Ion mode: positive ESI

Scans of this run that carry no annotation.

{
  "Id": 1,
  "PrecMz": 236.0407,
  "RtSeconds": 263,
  "peaks": [[176.984, 100], [197.006, 34], [194.999, 28], [128.066, 27], [125.001, 27], [212.129, 26], [90.951, 25], [193.035, 25], [175.019, 23], [168.978, 23]]
}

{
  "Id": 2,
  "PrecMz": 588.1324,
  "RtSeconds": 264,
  "peaks": [[250.005, 100], [267.006, 60], [340.030, 59], [457.070, 50], [340.037, 45], [136.060, 39], [207.996, 36], [268.010, 34], [223.987, 33], [208.991, 30]]
}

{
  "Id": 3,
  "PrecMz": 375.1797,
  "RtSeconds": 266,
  "peaks": [[185.106, 100], [183.090, 88], [156.078, 46], [170.098, 38], [168.084, 25], [184.094, 21], [357.152, 21], [186.115, 19], [230.101, 14], [145.062, 14]]
}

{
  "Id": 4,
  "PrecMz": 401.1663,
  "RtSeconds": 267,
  "peaks": [[317.114, 100], [365.134, 45], [208.061, 45], [222.078, 37], [318.120, 32], [329.111, 32], [383.143, 29], [256.085, 25], [238.072, 24], [110.059, 18]]
}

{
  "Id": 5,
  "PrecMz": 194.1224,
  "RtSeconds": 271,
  "peaks": [[135.044, 100], [107.049, 27], [105.067, 5], [136.049, 4], [138.083, 4]]
}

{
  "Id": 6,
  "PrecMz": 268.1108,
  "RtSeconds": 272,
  "peaks": [[136.063, 100], [137.046, 13], [185.036, 7], [249.119, 6], [119.036, 6], [143.961, 6], [145.077, 6], [154.977, 6], [137.064, 5], [213.932, 5]]
}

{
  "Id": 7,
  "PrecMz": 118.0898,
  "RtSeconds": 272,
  "peaks": [[118.088, 100], [89.033, 12], [91.056, 10], [96.035, 6]]
}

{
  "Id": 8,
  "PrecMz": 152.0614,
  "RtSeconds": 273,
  "peaks": [[152.059, 100], [128.042, 59], [135.033, 40], [109.067, 35], [135.045, 34], [136.032, 33], [110.035, 30], [103.053, 25], [90.909, 23], [150.058, 20]]
}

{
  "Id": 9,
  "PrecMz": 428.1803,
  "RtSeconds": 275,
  "peaks": [[136.064, 100], [392.152, 29], [345.128, 28], [410.156, 24], [268.102, 21], [344.124, 18], [247.072, 17], [136.078, 15], [175.099, 14], [247.088, 14]]
}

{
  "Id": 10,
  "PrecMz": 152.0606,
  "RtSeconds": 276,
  "peaks": [[135.031, 100], [110.035, 70], [128.046, 58], [135.043, 34], [135.046, 24], [111.039, 23], [136.031, 21], [134.047, 15], [136.015, 9], [98.033, 9]]
}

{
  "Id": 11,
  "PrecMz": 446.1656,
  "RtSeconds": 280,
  "peaks": [[152.058, 100], [389.143, 32], [403.199, 16], [152.078, 13], [153.061, 11], [259.140, 9], [308.088, 9], [199.078, 8], [260.098, 8], [213.136, 8]]
}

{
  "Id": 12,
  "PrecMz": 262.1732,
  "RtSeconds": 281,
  "peaks": [[145.050, 100], [85.028, 81], [159.967, 69], [144.100, 53], [130.049, 46], [153.957, 44], [85.037, 38], [141.954, 38], [176.977, 35], [219.020, 35]]
}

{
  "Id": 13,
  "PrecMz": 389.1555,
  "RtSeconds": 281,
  "peaks": [[185.070, 100], [260.104, 96], [167.027, 91], [169.073, 70], [348.126, 54], [291.905, 52], [360.115, 52], [271.142, 43], [298.038, 43], [342.990, 43]]
}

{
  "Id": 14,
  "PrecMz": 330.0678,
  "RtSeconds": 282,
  "peaks": [[136.059, 100], [330.067, 45], [136.074, 23], [188.927, 21], [287.050, 19], [233.139, 16], [119.032, 15], [128.047, 15], [137.066, 14], [222.961, 14]]
}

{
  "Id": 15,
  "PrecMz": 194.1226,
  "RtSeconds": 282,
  "peaks": [[135.044, 100], [107.049, 63], [136.045, 11], [105.071, 10], [108.053, 8], [91.055, 8], [93.067, 5], [155.983, 4]]
}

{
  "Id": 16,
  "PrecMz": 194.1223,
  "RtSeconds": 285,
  "peaks": [[135.044, 100], [107.049, 57], [194.119, 37], [136.049, 21], [133.070, 9], [105.071, 7], [95.047, 6], [108.052, 5], [107.108, 4]]
}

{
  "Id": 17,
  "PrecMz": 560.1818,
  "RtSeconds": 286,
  "peaks": [[431.122, 100], [156.011, 86], [182.028, 41], [542.151, 26], [269.060, 19], [432.124, 18], [302.082, 18], [124.039, 13], [356.088, 13], [268.031, 11]]
}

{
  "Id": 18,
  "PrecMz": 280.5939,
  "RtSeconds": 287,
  "peaks": [[156.013, 100], [84.044, 95], [128.018, 37], [130.051, 36], [149.023, 27], [164.017, 25], [182.028, 23], [268.030, 22], [183.037, 18], [129.066, 17]]
}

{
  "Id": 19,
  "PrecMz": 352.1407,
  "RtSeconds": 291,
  "peaks": [[308.145, 100], [290.134, 65], [249.070, 35], [250.119, 34], [170.079, 26], [231.061, 17], [275.104, 14], [166.082, 14], [274.103, 11], [220.061, 11]]
}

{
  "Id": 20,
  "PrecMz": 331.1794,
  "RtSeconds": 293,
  "peaks": [[120.081, 100], [166.087, 68], [103.054, 10], [121.084, 10], [167.090, 9], [166.102, 8], [186.116, 5], [185.107, 4]]
}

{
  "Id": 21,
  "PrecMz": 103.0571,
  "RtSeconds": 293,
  "peaks": [[103.055, 100], [77.039, 20], [95.050, 19]]
}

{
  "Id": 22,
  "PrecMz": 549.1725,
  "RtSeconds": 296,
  "peaks": [[385.083, 100], [238.014, 32], [176.016, 24], [340.081, 20], [120.080, 19], [294.082, 17], [166.085, 14], [383.085, 13], [341.093, 13], [165.000, 13]]
}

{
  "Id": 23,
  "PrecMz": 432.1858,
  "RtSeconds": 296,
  "peaks": [[166.087, 100], [120.081, 53], [385.086, 14], [249.088, 14], [167.089, 12], [131.048, 9], [103.059, 9], [131.045, 9], [187.090, 7], [268.103, 5]]
}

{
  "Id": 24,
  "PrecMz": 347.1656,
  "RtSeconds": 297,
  "peaks": [[304.150, 100], [219.137, 69], [330.132, 68], [136.063, 42], [91.056, 32], [160.074, 32], [328.131, 31], [203.082, 30], [182.102, 29], [263.901, 29]]
}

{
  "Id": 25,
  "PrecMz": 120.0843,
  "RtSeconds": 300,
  "peaks": [[103.055, 100], [91.055, 29], [118.084, 22], [106.018, 14], [117.060, 12], [89.951, 10], [118.071, 9], [91.068, 8], [104.063, 8], [102.047, 8]]
}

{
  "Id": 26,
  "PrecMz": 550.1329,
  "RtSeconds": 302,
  "peaks": [[112.050, 100], [245.078, 30], [439.078, 29], [138.058, 27], [242.144, 22], [363.070, 19], [259.089, 18], [397.023, 18], [487.658, 18], [251.121, 18]]
}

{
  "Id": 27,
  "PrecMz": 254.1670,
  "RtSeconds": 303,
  "peaks": [[195.116, 100], [193.096, 31], [97.079, 30], [125.071, 28], [196.114, 24], [193.085, 20], [194.131, 20], [126.054, 18], [116.065, 17], [193.033, 17]]
}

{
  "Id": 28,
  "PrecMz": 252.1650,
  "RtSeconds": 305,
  "peaks": [[193.086, 100], [107.064, 26], [149.100, 21], [129.071, 19], [175.077, 17], [115.050, 14], [172.004, 11], [195.105, 11], [91.056, 11], [153.073, 11]]
}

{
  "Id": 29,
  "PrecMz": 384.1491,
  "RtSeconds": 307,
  "peaks": [[250.120, 100], [121.073, 51], [232.105, 45], [251.121, 30], [94.065, 25], [250.147, 24], [150.019, 21], [104.048, 19], [150.032, 18], [174.056, 18]]
}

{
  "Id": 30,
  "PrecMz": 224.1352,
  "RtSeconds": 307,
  "peaks": [[165.055, 100], [91.055, 51], [121.066, 39], [93.070, 39], [92.056, 14], [79.055, 13], [166.059, 13], [94.071, 12], [107.048, 12], [163.045, 10]]
}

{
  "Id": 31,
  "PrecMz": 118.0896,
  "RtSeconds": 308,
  "peaks": [[118.086, 100], [89.038, 14], [91.052, 10], [105.898, 3]]
}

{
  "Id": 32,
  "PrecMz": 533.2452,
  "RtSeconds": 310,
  "peaks": [[211.086, 100], [515.218, 86], [515.237, 70], [369.156, 64], [240.116, 56], [516.225, 31], [224.100, 30], [368.170, 29], [226.110, 26], [212.107, 24]]
}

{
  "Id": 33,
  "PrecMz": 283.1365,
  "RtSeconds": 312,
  "peaks": [[137.060, 100], [266.103, 52], [91.055, 34], [154.085, 21], [84.045, 18], [136.063, 16], [130.052, 14], [138.064, 14], [119.049, 10], [220.097, 9]]
}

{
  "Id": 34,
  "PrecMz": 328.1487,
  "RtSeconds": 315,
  "peaks": [[310.129, 100], [292.118, 61], [166.086, 46], [264.123, 35], [120.082, 30], [132.081, 20], [178.087, 16], [311.126, 16], [310.167, 12], [292.151, 11]]
}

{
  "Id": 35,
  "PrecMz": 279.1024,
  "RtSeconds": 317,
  "peaks": [[149.023, 100], [176.987, 54], [153.957, 36], [154.079, 21], [203.002, 19], [183.036, 18], [136.950, 17], [219.058, 17], [179.001, 17], [153.945, 16]]
}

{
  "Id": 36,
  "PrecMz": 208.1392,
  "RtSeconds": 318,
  "peaks": [[149.060, 100], [107.048, 69], [151.036, 49], [97.006, 47], [140.028, 29], [184.097, 29], [186.086, 28], [206.152, 26], [103.053, 21], [120.084, 21]]
}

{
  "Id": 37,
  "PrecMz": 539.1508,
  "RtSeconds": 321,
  "peaks": [[493.135, 100], [451.112, 57], [244.079, 53], [521.130, 50], [242.064, 41], [415.098, 37], [415.111, 35], [457.100, 34], [369.098, 33], [242.084, 32]]
}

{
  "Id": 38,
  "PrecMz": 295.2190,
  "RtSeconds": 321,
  "peaks": [[152.060, 100], [236.181, 82], [153.041, 70], [278.190, 60], [149.025, 44], [95.052, 32], [84.043, 31], [98.059, 29], [146.046, 29], [91.055, 28]]
}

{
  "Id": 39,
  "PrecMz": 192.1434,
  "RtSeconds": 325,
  "peaks": [[133.065, 100], [105.070, 93], [135.043, 66], [192.141, 46], [103.053, 39], [107.049, 21], [133.090, 15], [133.084, 15], [79.053, 15], [106.072, 14]]
}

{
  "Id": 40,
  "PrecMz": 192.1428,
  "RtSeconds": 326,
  "peaks": [[133.066, 100], [105.070, 86], [135.044, 60], [89.038, 28], [90.044, 24], [107.051, 21], [122.035, 18], [125.004, 13], [103.053, 11], [106.072, 10]]
}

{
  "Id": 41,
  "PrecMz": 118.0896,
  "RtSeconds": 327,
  "peaks": [[118.086, 100], [113.963, 12], [88.044, 10], [103.050, 9], [84.938, 7]]
}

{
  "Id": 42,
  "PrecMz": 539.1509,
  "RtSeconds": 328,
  "peaks": [[475.118, 100], [197.091, 96], [497.126, 91], [244.078, 87], [521.130, 79], [197.100, 72], [415.097, 68], [493.125, 68], [323.105, 62], [479.114, 53]]
}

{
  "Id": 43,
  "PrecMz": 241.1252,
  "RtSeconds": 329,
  "peaks": [[161.109, 100], [134.097, 81], [178.087, 80], [132.082, 43], [162.091, 38], [144.081, 35], [178.097, 22], [118.066, 22], [161.129, 22], [179.093, 21]]
}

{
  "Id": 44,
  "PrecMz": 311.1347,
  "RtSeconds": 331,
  "peaks": [[84.044, 100], [165.056, 63], [182.079, 44], [136.076, 37], [202.087, 32], [95.051, 29], [136.084, 28], [130.050, 27], [165.069, 21], [294.099, 17]]
}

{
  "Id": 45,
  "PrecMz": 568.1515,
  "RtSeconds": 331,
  "peaks": [[550.130, 100], [421.084, 33], [177.032, 33], [306.072, 27], [551.133, 26], [235.019, 15], [423.085, 15], [288.059, 14], [170.027, 13], [231.044, 13]]
}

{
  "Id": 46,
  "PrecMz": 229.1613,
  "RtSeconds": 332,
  "peaks": [[139.023, 100], [84.043, 53], [113.020, 43], [156.086, 39], [146.967, 32], [130.068, 31], [111.089, 30], [140.018, 29], [92.059, 28], [114.091, 27]]
}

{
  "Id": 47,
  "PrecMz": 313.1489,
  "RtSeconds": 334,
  "peaks": [[116.070, 100], [98.057, 87], [249.126, 53], [126.050, 47], [183.074, 47], [295.124, 38], [148.070, 33], [233.081, 29], [297.125, 29], [82.071, 27]]
}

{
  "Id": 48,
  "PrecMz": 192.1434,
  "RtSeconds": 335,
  "peaks": [[133.065, 100], [105.070, 89], [135.044, 23], [134.067, 20], [89.038, 11], [106.073, 9], [133.089, 6], [122.039, 5], [118.042, 5], [176.069, 5]]
}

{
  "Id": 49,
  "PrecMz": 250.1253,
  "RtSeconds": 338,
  "peaks": [[121.076, 100], [232.105, 66], [233.092, 39], [187.088, 35], [193.087, 22], [104.049, 17], [91.053, 15], [186.102, 14], [159.094, 13], [233.119, 11]]
}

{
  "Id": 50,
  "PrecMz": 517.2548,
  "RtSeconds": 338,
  "peaks": [[250.119, 100], [121.076, 42], [232.108, 26], [251.122, 14], [233.093, 10], [187.087, 6], [250.167, 4]]
}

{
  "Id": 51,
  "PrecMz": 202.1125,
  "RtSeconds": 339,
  "peaks": [[104.050, 100], [153.959, 92], [114.089, 55], [123.083, 55], [159.968, 55], [95.059, 50], [96.086, 50], [119.051, 50], [132.110, 50], [140.066, 50]]
}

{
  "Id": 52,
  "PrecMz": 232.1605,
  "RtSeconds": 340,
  "peaks": [[85.028, 100], [173.082, 29], [144.102, 15], [86.032, 6]]
}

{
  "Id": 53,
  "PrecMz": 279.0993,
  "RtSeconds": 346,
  "peaks": [[176.984, 100], [149.023, 90], [153.958, 30], [194.995, 30], [219.060, 24], [177.985, 23], [201.048, 19], [173.052, 12], [151.964, 11], [220.060, 11]]
}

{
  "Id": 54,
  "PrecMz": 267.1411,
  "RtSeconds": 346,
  "peaks": [[121.065, 100], [250.106, 29], [130.051, 23], [103.054, 17], [221.129, 13], [138.091, 12], [91.054, 9], [84.044, 7], [251.115, 7], [93.069, 4]]
}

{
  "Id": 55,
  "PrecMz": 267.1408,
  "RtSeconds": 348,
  "peaks": [[121.065, 100], [250.107, 37], [130.049, 22], [138.092, 17], [84.044, 16], [122.068, 13], [221.128, 12], [103.054, 11], [91.053, 8], [93.070, 8]]
}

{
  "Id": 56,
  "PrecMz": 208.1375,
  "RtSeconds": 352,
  "peaks": [[149.063, 100], [91.052, 20], [120.955, 20], [206.156, 15], [105.069, 13], [147.956, 12], [150.056, 12], [188.100, 11], [125.004, 11], [208.139, 11]]
}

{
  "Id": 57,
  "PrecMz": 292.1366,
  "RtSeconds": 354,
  "peaks": [[146.060, 100], [91.056, 54], [118.066, 44], [163.090, 40], [146.068, 31], [147.074, 20], [147.063, 16], [180.063, 16], [159.105, 13], [121.074, 13]]
}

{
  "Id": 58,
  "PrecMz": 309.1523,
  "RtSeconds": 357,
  "peaks": [[205.100, 100], [247.128, 91], [159.089, 90], [205.132, 87], [179.078, 62], [105.091, 57], [160.065, 57], [205.987, 55], [160.103, 51], [248.035, 51]]
}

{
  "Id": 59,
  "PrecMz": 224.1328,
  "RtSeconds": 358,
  "peaks": [[224.129, 100], [165.052, 69], [91.054, 58], [93.070, 27], [121.065, 14], [166.057, 13], [121.082, 8], [163.042, 7], [102.049, 7], [141.027, 6]]
}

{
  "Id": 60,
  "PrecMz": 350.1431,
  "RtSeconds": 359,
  "peaks": [[204.065, 100], [203.084, 53], [332.120, 44], [205.072, 38], [130.066, 30], [221.092, 29], [175.088, 28], [158.060, 28], [130.049, 24], [130.046, 17]]
}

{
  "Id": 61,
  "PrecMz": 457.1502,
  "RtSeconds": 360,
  "peaks": [[382.105, 100], [328.094, 94], [140.016, 66], [208.042, 55], [166.031, 42], [182.027, 30], [311.059, 25], [329.093, 22], [394.112, 17], [141.018, 15]]
}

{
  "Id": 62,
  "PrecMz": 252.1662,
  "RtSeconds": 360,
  "peaks": [[193.084, 100], [175.074, 83], [147.080, 73], [91.055, 37], [122.060, 33], [188.114, 29], [115.054, 27], [119.085, 27], [142.047, 24], [194.090, 24]]
}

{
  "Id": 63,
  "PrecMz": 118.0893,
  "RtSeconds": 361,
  "peaks": [[118.086, 100], [105.036, 13], [86.942, 10], [103.055, 10], [94.029, 6], [108.029, 5]]
}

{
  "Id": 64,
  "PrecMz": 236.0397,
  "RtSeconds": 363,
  "peaks": [[176.980, 100], [193.024, 44], [153.959, 33], [194.996, 33], [125.002, 29], [177.059, 29], [179.070, 25], [181.011, 25], [194.068, 25], [184.029, 22]]
}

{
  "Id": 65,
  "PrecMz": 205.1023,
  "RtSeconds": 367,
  "peaks": [[146.060, 100], [188.071, 48], [144.081, 31], [118.066, 30], [115.054, 28], [117.058, 21], [143.073, 20], [91.055, 19], [159.093, 15], [170.061, 15]]
}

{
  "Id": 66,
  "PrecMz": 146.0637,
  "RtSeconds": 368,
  "peaks": [[118.064, 100], [91.055, 58], [144.082, 47], [89.038, 41], [117.056, 36], [143.071, 31], [117.066, 27], [115.054, 18], [92.058, 18], [146.064, 17]]
}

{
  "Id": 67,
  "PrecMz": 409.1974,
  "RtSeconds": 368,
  "peaks": [[188.071, 100], [205.098, 53], [146.060, 40], [144.081, 10], [189.073, 10], [118.065, 7], [159.091, 6], [206.100, 5], [147.063, 5], [170.060, 4]]
}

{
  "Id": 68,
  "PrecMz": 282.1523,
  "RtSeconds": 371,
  "peaks": [[177.101, 100], [240.133, 50], [135.093, 31], [177.116, 23], [241.137, 20], [240.147, 12], [135.107, 11], [222.126, 11], [125.071, 10], [220.120, 7]]
}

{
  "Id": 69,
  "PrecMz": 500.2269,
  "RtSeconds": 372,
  "peaks": [[296.125, 100], [233.093, 27], [167.084, 21], [150.055, 20], [297.132, 11], [135.055, 10], [201.065, 10], [296.173, 8], [253.087, 8], [264.100, 7]]
}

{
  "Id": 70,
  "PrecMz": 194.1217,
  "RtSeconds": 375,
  "peaks": [[135.046, 100], [107.050, 77], [194.121, 57], [133.066, 56], [105.072, 47], [89.039, 21], [90.043, 16], [165.031, 10], [147.039, 10], [105.085, 9]]
}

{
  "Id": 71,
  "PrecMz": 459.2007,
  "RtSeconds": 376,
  "peaks": [[441.173, 100], [440.163, 88], [350.134, 81], [374.140, 79], [241.083, 66], [175.087, 47], [223.075, 40], [442.172, 36], [110.061, 35], [442.150, 32]]
}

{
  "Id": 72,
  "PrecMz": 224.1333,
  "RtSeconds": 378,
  "peaks": [[165.054, 100], [121.067, 73], [224.129, 73], [93.069, 67], [91.054, 49], [165.070, 30], [92.056, 16], [95.048, 15], [120.056, 13], [119.047, 12]]
}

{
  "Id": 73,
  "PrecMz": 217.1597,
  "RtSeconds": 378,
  "peaks": [[154.123, 100], [200.128, 75], [98.059, 25], [86.095, 21], [201.133, 13], [132.998, 9], [125.098, 9], [176.992, 7], [176.983, 7], [202.099, 6]]
}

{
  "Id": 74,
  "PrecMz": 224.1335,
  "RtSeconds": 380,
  "peaks": [[165.055, 100], [91.055, 76], [224.132, 40], [121.065, 38], [93.068, 32], [119.048, 16], [163.038, 13], [79.056, 11], [105.046, 11], [165.120, 10]]
}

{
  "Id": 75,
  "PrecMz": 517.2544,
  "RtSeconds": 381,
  "peaks": [[250.119, 100], [232.110, 30], [121.078, 26], [268.131, 12], [251.126, 9], [250.153, 9], [106.064, 8], [187.085, 4], [233.117, 4]]
}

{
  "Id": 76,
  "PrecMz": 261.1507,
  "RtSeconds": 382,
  "peaks": [[121.076, 100], [84.044, 65], [106.065, 60], [94.065, 29], [104.050, 27], [130.050, 27], [187.089, 21], [232.107, 17], [233.092, 15], [138.080, 11]]
}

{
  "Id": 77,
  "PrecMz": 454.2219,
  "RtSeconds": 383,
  "peaks": [[250.119, 100], [251.123, 34], [121.077, 24], [232.109, 15], [336.182, 14], [166.062, 11], [326.129, 11], [393.128, 11], [247.115, 10], [348.818, 10]]
}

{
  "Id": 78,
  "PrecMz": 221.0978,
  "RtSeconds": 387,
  "peaks": [[203.080, 100], [204.083, 38], [163.041, 31], [120.041, 31], [161.070, 30], [203.092, 25], [85.027, 24], [136.954, 22], [178.123, 19], [175.085, 19]]
}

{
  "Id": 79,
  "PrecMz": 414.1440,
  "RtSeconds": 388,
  "peaks": [[281.100, 100], [136.063, 60], [162.041, 55], [282.099, 13], [281.135, 7], [163.043, 6], [137.060, 6], [267.079, 5], [119.035, 4], [282.117, 4]]
}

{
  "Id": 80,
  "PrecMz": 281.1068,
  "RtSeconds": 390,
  "peaks": [[149.022, 100], [279.093, 82], [219.058, 32], [153.956, 22], [279.129, 17], [178.999, 15], [176.972, 15], [202.078, 14], [184.966, 11], [150.056, 11]]
}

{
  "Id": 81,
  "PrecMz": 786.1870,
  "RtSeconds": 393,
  "peaks": [[439.107, 100], [136.059, 80], [348.069, 63], [440.107, 36], [348.081, 35], [349.070, 22], [396.085, 22], [786.186, 16], [359.135, 15], [439.156, 14]]
}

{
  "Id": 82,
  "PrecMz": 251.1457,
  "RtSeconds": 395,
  "peaks": [[234.114, 100], [188.107, 87], [120.080, 47], [166.086, 31], [103.054, 27], [235.118, 19], [189.109, 19], [131.050, 14], [204.066, 12], [128.052, 11]]
}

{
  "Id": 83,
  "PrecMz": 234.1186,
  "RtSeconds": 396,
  "peaks": [[188.106, 100], [125.005, 86], [115.051, 71], [234.116, 50], [84.963, 45], [204.117, 37], [199.998, 34], [173.086, 33], [94.063, 32], [175.019, 32]]
}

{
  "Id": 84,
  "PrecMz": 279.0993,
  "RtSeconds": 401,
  "peaks": [[149.025, 100], [219.057, 94], [176.985, 64], [153.957, 45], [179.002, 33], [148.982, 21], [84.044, 20], [197.008, 18], [194.996, 15], [121.026, 14]]
}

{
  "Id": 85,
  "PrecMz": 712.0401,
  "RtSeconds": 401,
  "peaks": [[173.128, 100], [201.121, 56], [228.134, 46], [129.102, 25], [230.116, 23], [86.094, 20], [157.097, 18], [358.170, 16], [262.100, 14], [402.215, 14]]
}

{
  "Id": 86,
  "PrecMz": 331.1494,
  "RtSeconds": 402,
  "peaks": [[185.073, 100], [186.074, 41], [130.050, 30], [202.100, 24], [84.044, 18], [156.068, 15], [118.076, 12], [264.065, 11], [87.040, 11], [96.048, 11]]
}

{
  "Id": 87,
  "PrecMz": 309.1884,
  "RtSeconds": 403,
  "peaks": [[250.107, 100], [233.111, 28], [212.941, 26], [296.078, 26], [96.084, 26], [182.078, 25], [219.088, 25], [266.239, 25], [109.064, 24], [114.979, 24]]
}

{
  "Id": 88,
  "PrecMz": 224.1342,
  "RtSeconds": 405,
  "peaks": [[93.069, 100], [91.054, 96], [165.055, 71], [224.131, 69], [121.066, 59], [163.077, 40], [122.068, 26], [149.024, 23], [94.074, 22], [166.060, 15]]
}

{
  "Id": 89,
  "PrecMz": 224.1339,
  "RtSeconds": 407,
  "peaks": [[165.056, 100], [91.054, 98], [93.069, 63], [163.077, 48], [121.067, 41], [163.040, 21], [206.099, 21], [119.046, 20], [178.076, 18], [107.048, 15]]
}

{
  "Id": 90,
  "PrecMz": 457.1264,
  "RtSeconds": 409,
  "peaks": [[439.102, 100], [243.088, 32], [414.108, 28], [359.138, 28], [172.089, 17], [359.153, 15], [440.115, 13], [216.074, 12], [416.210, 12], [200.086, 12]]
}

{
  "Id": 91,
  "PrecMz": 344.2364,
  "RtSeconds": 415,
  "peaks": [[133.086, 100], [327.202, 83], [177.110, 57], [89.059, 42], [328.207, 15], [239.147, 11], [244.925, 10], [262.977, 9], [283.158, 9], [268.115, 9]]
}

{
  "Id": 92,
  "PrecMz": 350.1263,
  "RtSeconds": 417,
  "peaks": [[106.065, 100], [192.047, 48], [174.055, 40], [160.043, 36], [118.065, 14], [114.001, 13], [114.038, 12], [146.060, 12], [164.052, 10], [211.072, 10]]
}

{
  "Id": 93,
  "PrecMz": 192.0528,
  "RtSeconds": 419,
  "peaks": [[135.040, 100], [133.067, 81], [104.061, 42], [107.052, 38], [105.074, 30], [89.040, 22], [118.036, 20], [135.054, 20], [91.055, 20], [163.977, 20]]
}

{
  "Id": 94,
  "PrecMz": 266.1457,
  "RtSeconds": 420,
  "peaks": [[85.029, 100], [207.065, 52], [105.034, 16], [208.070, 8], [86.031, 7], [207.093, 4], [136.063, 4], [165.128, 4]]
}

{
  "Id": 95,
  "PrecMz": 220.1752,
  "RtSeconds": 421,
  "peaks": [[161.098, 100], [91.054, 22], [148.989, 14], [162.104, 13], [176.993, 12], [131.091, 9], [163.010, 8], [116.060, 8], [171.964, 8], [111.990, 8]]
}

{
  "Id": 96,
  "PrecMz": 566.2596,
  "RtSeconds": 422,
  "peaks": [[266.114, 100], [175.084, 27], [184.070, 22], [125.100, 19], [478.205, 19], [563.770, 19], [555.300, 18], [370.140, 17], [521.860, 17], [355.898, 16]]
}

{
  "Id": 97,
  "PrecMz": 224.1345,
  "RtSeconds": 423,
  "peaks": [[165.055, 100], [93.071, 66], [91.054, 56], [121.065, 34], [166.063, 22], [79.053, 10], [163.083, 9], [119.050, 9], [103.057, 8], [119.062, 6]]
}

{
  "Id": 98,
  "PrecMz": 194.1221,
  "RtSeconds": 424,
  "peaks": [[135.046, 100], [107.051, 43], [125.005, 32], [105.070, 31], [133.064, 16], [137.051, 15], [138.064, 12], [192.168, 11], [123.056, 10], [192.138, 10]]
}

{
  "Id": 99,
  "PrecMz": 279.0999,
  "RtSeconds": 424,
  "peaks": [[149.023, 100], [176.984, 43], [219.056, 38], [153.958, 28], [179.004, 20], [194.994, 18], [173.055, 17], [201.044, 14], [132.991, 13], [252.926, 13]]
}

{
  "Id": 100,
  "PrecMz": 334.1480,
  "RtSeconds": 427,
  "peaks": [[188.071, 100], [146.063, 33], [205.102, 17], [225.103, 12], [144.081, 9], [143.077, 9], [159.094, 9], [118.069, 8], [142.066, 7], [170.060, 7]]
}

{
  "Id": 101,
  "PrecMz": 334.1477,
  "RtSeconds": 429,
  "peaks": [[188.070, 100], [217.098, 26], [146.062, 23], [159.094, 21], [144.081, 21], [189.112, 14], [130.068, 14], [226.102, 14], [118.065, 12], [228.125, 11]]
}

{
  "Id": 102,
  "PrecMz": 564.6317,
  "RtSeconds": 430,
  "peaks": [[216.099, 100], [198.093, 60], [301.192, 51], [110.071, 47], [329.185, 36], [143.118, 36], [542.985, 34], [159.074, 28], [131.081, 26], [499.267, 25]]
}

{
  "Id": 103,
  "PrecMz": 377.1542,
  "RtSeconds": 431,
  "peaks": [[243.088, 100], [172.087, 52], [216.077, 33], [244.090, 17], [359.135, 12], [243.123, 11], [198.065, 8], [244.105, 7], [145.076, 7], [199.067, 6]]
}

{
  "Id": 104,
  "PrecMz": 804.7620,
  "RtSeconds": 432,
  "peaks": [[429.168, 100], [350.193, 96], [186.084, 92], [313.195, 84], [141.067, 78], [378.137, 78], [216.101, 76], [372.157, 72], [129.103, 70], [766.821, 70]]
}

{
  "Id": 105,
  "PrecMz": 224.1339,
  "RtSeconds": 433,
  "peaks": [[165.054, 100], [93.068, 91], [91.054, 51], [121.065, 29], [79.054, 24], [119.049, 24], [165.069, 20], [195.041, 13], [103.055, 12], [145.064, 10]]
}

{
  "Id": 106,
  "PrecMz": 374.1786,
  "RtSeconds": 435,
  "peaks": [[186.091, 100], [180.082, 66], [225.890, 61], [157.065, 60], [197.131, 60], [210.083, 58], [214.114, 58], [258.180, 58], [177.119, 57], [237.052, 55]]
}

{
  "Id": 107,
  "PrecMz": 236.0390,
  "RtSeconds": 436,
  "peaks": [[125.005, 100], [194.991, 53], [136.951, 45], [152.996, 35], [193.028, 30], [158.134, 29], [152.984, 27], [195.082, 25], [174.101, 24], [227.044, 24]]
}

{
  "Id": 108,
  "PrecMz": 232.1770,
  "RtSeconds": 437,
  "peaks": [[173.094, 100], [158.072, 44], [174.098, 36], [91.055, 29], [115.055, 23], [129.068, 14], [168.090, 10], [175.017, 10], [180.100, 9], [91.069, 9]]
}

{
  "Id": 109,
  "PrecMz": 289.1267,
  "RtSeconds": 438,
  "peaks": [[170.095, 100], [180.080, 88], [212.065, 58], [154.084, 48], [167.072, 48], [210.090, 47], [168.080, 46], [216.106, 37], [154.069, 31], [231.099, 29]]
}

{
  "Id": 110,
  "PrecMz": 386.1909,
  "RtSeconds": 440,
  "peaks": [[240.113, 100], [241.122, 35], [134.070, 24], [213.104, 24], [147.078, 14], [239.126, 13], [167.071, 12], [239.103, 11], [135.079, 11], [241.142, 11]]
}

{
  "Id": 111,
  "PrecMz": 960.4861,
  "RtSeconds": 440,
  "peaks": [[960.490, 100], [515.233, 60], [786.417, 51], [331.129, 49], [755.327, 48], [472.246, 45], [457.957, 44], [590.277, 43], [401.216, 42], [915.739, 42]]
}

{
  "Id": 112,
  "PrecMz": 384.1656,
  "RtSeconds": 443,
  "peaks": [[238.089, 100], [210.091, 38], [165.071, 34], [147.078, 22], [239.097, 22], [210.104, 22], [211.100, 16], [106.063, 15], [183.099, 14], [209.081, 14]]
}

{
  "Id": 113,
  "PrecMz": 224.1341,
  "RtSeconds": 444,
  "peaks": [[165.055, 100], [93.071, 76], [121.064, 38], [91.055, 37], [166.057, 29], [91.066, 20], [119.047, 19], [79.054, 19], [122.069, 9], [121.107, 9]]
}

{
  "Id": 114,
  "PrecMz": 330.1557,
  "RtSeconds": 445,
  "peaks": [[149.071, 100], [226.097, 91], [149.079, 89], [156.092, 75], [226.107, 72], [123.065, 62], [122.059, 53], [192.119, 48], [287.219, 48], [197.130, 46]]
}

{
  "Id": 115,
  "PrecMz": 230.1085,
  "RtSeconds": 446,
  "peaks": [[141.070, 100], [173.098, 67], [183.091, 53], [124.040, 46], [155.962, 37], [110.021, 32], [172.997, 32], [131.086, 28], [181.044, 28], [123.119, 27]]
}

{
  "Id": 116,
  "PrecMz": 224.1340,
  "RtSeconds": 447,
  "peaks": [[165.053, 100], [93.069, 71], [91.054, 49], [121.066, 45], [166.056, 33], [163.077, 15], [178.100, 15], [103.051, 12], [145.081, 12], [122.066, 10]]
}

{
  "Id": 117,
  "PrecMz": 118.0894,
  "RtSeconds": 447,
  "peaks": [[107.539, 100], [105.888, 37], [70.568, 17]]
}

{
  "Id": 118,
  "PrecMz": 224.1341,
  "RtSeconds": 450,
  "peaks": [[165.054, 100], [93.069, 67], [121.064, 28], [166.058, 24], [91.053, 19], [107.048, 14], [103.056, 13], [79.052, 13], [120.056, 12], [163.078, 12]]
}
